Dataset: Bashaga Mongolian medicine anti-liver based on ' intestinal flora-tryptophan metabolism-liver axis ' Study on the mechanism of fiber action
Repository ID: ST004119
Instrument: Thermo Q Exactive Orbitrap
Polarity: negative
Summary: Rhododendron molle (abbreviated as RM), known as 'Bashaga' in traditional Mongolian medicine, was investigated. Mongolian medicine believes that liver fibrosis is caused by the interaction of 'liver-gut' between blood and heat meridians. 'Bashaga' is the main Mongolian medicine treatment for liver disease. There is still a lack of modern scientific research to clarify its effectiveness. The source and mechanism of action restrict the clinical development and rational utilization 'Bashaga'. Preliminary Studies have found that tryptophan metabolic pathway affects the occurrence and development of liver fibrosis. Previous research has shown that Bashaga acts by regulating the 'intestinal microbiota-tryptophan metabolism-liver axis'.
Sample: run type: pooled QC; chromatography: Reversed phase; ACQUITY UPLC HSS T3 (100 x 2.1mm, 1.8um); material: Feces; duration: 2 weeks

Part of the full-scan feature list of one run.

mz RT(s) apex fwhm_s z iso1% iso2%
245.881 742 8.0e4 34 - - -
121.003 742 7.4e4 32 - - -
138.970 742 6.6e4 8 - - -
171.030 742 6.4e4 30 - - -
233.947 742 5.2e4 40 - - -
243.796 742 5.2e4 43 - - -
149.987 742 5.1e4 26 - - -
143.035 742 3.1e4 15 - - -
240.902 742 2.8e4 15 - - -
894.772 742 2.5e4 21 - - -
343.921 742 2.4e4 45 - - -
421.227 744 5.1e5 13 1 26 -
106.003 744 2.7e5 32 - - -
142.923 744 2.5e5 23 - - -
218.906 744 1.6e5 28 - - -
605.478 744 1.5e5 23 1 24 -
593.478 744 1.4e5 13 1 18 -
121.998 744 1.4e5 32 - - -
505.299 744 1.2e5 17 - - -
132.019 744 1.1e5 34 - - -
639.841 744 1.1e5 30 - - -
519.242 744 1.1e5 11 - - -
626.793 744 7.2e4 32 - - -
397.226 744 6.9e4 11 - - -
175.025 744 5.7e4 23 - - -
109.998 744 3.6e4 47 - - -
402.895 744 3.3e4 66 - - -
136.969 744 2.8e4 21 - - -
318.925 744 2.5e4 36 - - -
245.903 747 3.8e5 32 - - -
159.918 747 3.2e5 32 - - -
469.886 747 2.3e5 51 - - -
554.863 747 1.9e5 40 - - -
163.911 747 1.4e5 34 - - -
198.903 747 1.3e5 23 - - -
199.901 747 1.2e5 34 - - -
328.830 747 9.5e4 28 - - -
107.024 747 9.2e4 11 - - -
724.818 747 9.2e4 28 - - -
475.881 747 9.1e4 28 - - -
140.024 747 8.6e4 26 - - -
268.779 747 7.9e4 15 - - -
188.903 747 7.3e4 30 - - -
488.881 747 7.1e4 13 - - -
450.880 747 6.9e4 23 - - -
146.971 747 6.8e4 49 - - -
622.849 747 5.7e4 15 - - -
243.799 747 3.7e4 41 - - -
152.920 747 3.1e4 17 - - -
249.897 747 2.3e4 15 - - -
197.906 749 3.2e5 45 - - -
118.926 749 1.9e5 19 - - -
203.020 749 1.2e5 34 - - -
199.025 749 1.2e5 30 - - -
177.908 749 1.2e5 15 - - -
303.884 749 9.9e4 21 - - -
187.025 749 9.1e4 32 - - -
150.990 749 7.6e4 19 - - -
197.010 749 5.4e4 23 - - -
582.945 749 3.0e4 17 - - -
580.970 751 2.8e5 8 - - -
578.972 751 2.6e5 8 - - -
576.975 751 1.4e5 8 - - -
145.918 751 7.8e4 49 - - -
378.156 751 7.6e4 8 - - -
818.730 751 2.4e4 15 - - -
409.205 753 2.7e5 6 - - -
115.915 753 2.2e5 34 - - -
809.794 753 5.1e4 40 - - -
166.022 757 2.3e4 19 - - -
484.834 761 5.5e5 30 1 13 -
824.743 761 1.1e5 19 - - -
737.722 761 8.7e4 19 - - -
157.900 761 6.0e4 21 - - -
624.915 761 4.4e4 15 - - -
527.304 761 4.2e4 19 - - -
399.856 764 4.9e5 30 - - -
235.820 764 4.3e5 17 - - -
569.811 764 3.6e5 32 - - -
106.040 764 3.5e5 6 - - -
654.788 764 2.6e5 34 - - -
232.825 764 2.4e5 19 - - -
200.885 764 2.0e5 17 - - -
218.824 764 1.8e5 11 - - -
739.766 764 1.6e5 23 - - -
237.817 764 1.5e5 19 - - -
205.966 764 1.2e5 6 - - -
261.839 764 1.2e5 13 - - -
408.791 764 9.0e4 24 - - -
909.720 764 7.4e4 13 - - -
220.822 764 7.2e4 17 - - -
219.872 764 7.0e4 30 - - -
215.845 764 7.0e4 21 - - -
161.939 764 6.6e4 34 - - -
598.917 764 5.8e4 13 - - -
603.494 764 5.3e4 11 - - -
166.934 764 5.3e4 13 - - -
219.825 764 5.2e4 9 - - -
578.745 764 4.9e4 19 - - -
245.849 764 4.5e4 13 - - -
189.934 764 2.4e4 15 - - -
652.746 766 1.5e5 19 - - -
423.257 766 8.5e4 17 - - -
238.815 766 5.4e4 17 - - -
102.931 768 2.4e5 43 - - -
311.259 768 4.8e4 11 - - -
332.932 768 2.9e4 13 - - -
666.059 770 2.1e5 9 - - -
315.879 770 9.1e4 26 - - -
452.896 770 7.7e4 21 - - -
199.864 770 5.7e4 17 - - -
253.794 772 4.6e5 9 - - -
255.791 772 2.7e5 11 - - -
183.916 772 5.3e4 30 - - -
